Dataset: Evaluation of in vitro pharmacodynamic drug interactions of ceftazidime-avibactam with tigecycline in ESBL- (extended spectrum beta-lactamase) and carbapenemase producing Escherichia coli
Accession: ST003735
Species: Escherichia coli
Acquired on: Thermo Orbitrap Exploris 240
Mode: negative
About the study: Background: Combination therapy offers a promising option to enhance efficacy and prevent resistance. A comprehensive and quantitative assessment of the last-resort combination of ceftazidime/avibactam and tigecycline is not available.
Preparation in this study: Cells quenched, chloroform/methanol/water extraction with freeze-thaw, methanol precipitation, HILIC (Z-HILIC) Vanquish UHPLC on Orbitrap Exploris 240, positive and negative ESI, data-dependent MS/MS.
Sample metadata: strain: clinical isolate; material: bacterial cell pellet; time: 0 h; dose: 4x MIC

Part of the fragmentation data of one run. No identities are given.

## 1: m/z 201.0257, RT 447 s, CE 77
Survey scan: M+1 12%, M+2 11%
<mz>56.061 59.014 139.114 157.036</mz>
<intensity>6 100 7 7</intensity>

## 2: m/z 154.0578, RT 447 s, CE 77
<mz>47.931 48.000 70.965 154.060</mz>
<intensity>6 100 5 10</intensity>

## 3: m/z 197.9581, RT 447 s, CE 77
<mz>75.034 116.136 160.842 162.839 179.948 192.142 197.958</mz>
<intensity>4 5 36 100 7 6 29</intensity>

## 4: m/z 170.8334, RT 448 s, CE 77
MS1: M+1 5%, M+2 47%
<mz>58.491 71.362 82.273 128.901 170.833</mz>
<intensity>1 1 1 2 100</intensity>

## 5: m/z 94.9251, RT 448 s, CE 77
<mz>49.301 50.318 50.714 62.780 62.878 69.586 76.970 94.925</mz>
<intensity>4 4 4 4 4 4 6 100</intensity>

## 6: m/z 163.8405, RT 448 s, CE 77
<mz>41.105 90.165 106.069 137.408 163.841</mz>
<intensity>1 1 1 1 100</intensity>

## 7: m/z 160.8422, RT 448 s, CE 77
<mz>45.497 55.303 56.068 72.738 93.549 97.227 119.200 128.439 160.842</mz>
<intensity>2 2 2 2 2 2 2 2 100</intensity>

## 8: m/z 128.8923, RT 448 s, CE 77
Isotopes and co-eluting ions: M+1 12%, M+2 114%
<mz>85.029 88.108 128.892</mz>
<intensity>1 1 100</intensity>

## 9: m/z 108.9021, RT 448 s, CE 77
<mz>47.605 59.158 67.558 94.289 108.902</mz>
<intensity>30 31 27 32 100</intensity>

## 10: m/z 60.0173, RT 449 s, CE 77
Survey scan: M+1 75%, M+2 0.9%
<mz>60.017</mz>
<intensity>100</intensity>

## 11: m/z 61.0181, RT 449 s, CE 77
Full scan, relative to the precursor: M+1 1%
<mz>49.660 53.872 61.018</mz>
<intensity>1 1 100</intensity>

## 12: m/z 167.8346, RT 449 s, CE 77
<mz>43.786 52.287 54.623 80.314 120.717 122.679 132.868 141.850 167.835</mz>
<intensity>4 4 5 4 4 4 9 4 100</intensity>

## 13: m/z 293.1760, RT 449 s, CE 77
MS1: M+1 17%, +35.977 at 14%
<mz>71.014 87.899 182.118 192.116 193.159 220.147 221.155 236.105 274.882</mz>
<intensity>5 3 3 8 4 46 100 55 13</intensity>

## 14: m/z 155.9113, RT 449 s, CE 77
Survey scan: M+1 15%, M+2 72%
<mz>45.994 61.988 74.874 112.937 155.911</mz>
<intensity>4 100 4 4 35</intensity>

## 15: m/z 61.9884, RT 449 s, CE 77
<mz>45.994 61.988</mz>
<intensity>7 100</intensity>

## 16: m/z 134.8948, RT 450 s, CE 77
<mz>77.086 92.026 99.926 115.038 134.895</mz>
<intensity>2 4 16 1 100</intensity>

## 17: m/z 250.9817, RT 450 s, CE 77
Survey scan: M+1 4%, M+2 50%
<mz>65.075 107.849 196.993 219.041</mz>
<intensity>90 94 92 100</intensity>

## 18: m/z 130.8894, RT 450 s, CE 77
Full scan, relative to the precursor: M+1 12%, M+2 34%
<mz>52.970 87.045 120.998 130.889</mz>
<intensity>1 5 1 100</intensity>

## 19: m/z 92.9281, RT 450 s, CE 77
<mz>49.284 52.622 56.017 61.002 62.845 69.242 92.928</mz>
<intensity>3 3 3 3 3 3 100</intensity>

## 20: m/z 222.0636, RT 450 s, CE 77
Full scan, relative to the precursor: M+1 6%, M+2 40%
<mz>70.699 98.966 115.725 155.023 208.177</mz>
<intensity>100 89 85 92 85</intensity>

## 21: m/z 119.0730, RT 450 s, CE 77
<mz>73.030 77.028 99.674 119.073</mz>
<intensity>3 4 3 100</intensity>

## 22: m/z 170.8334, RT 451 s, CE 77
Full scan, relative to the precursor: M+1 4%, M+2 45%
<mz>49.029 52.292 57.365 58.468 76.607 77.230 91.406 101.450 113.217 123.705 170.834</mz>
<intensity>1 1 1 1 1 1 1 1 1 1 100</intensity>

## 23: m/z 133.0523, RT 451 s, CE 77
<mz>52.897 63.970 115.003 133.052</mz>
<intensity>4 3 3 100</intensity>

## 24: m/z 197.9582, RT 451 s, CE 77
<mz>160.843 162.839 197.957</mz>
<intensity>38 100 27</intensity>

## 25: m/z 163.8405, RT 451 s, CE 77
<mz>67.957 86.062 108.129 147.045 163.841</mz>
<intensity>2 2 2 2 100</intensity>

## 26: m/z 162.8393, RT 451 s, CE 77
<mz>46.854 51.575 61.638 62.301 106.572 113.198 127.461 162.840</mz>
<intensity>2 2 1 1 2 1 1 100</intensity>

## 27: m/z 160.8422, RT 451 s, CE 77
<mz>50.140 55.388 61.803 70.538 94.584 134.363 160.842</mz>
<intensity>2 2 2 2 2 2 100</intensity>

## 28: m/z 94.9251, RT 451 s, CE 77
<mz>58.913 76.970 94.925</mz>
<intensity>4 7 100</intensity>

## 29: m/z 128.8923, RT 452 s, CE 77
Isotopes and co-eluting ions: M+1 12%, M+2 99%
<mz>85.029 95.933 128.892</mz>
<intensity>1 1 100</intensity>

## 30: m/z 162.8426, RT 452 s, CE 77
<mz>44.670 52.678 60.610 80.544 88.513 92.217 94.165 102.464 112.246 162.840</mz>
<intensity>2 2 2 2 2 1 2 2 2 100</intensity>
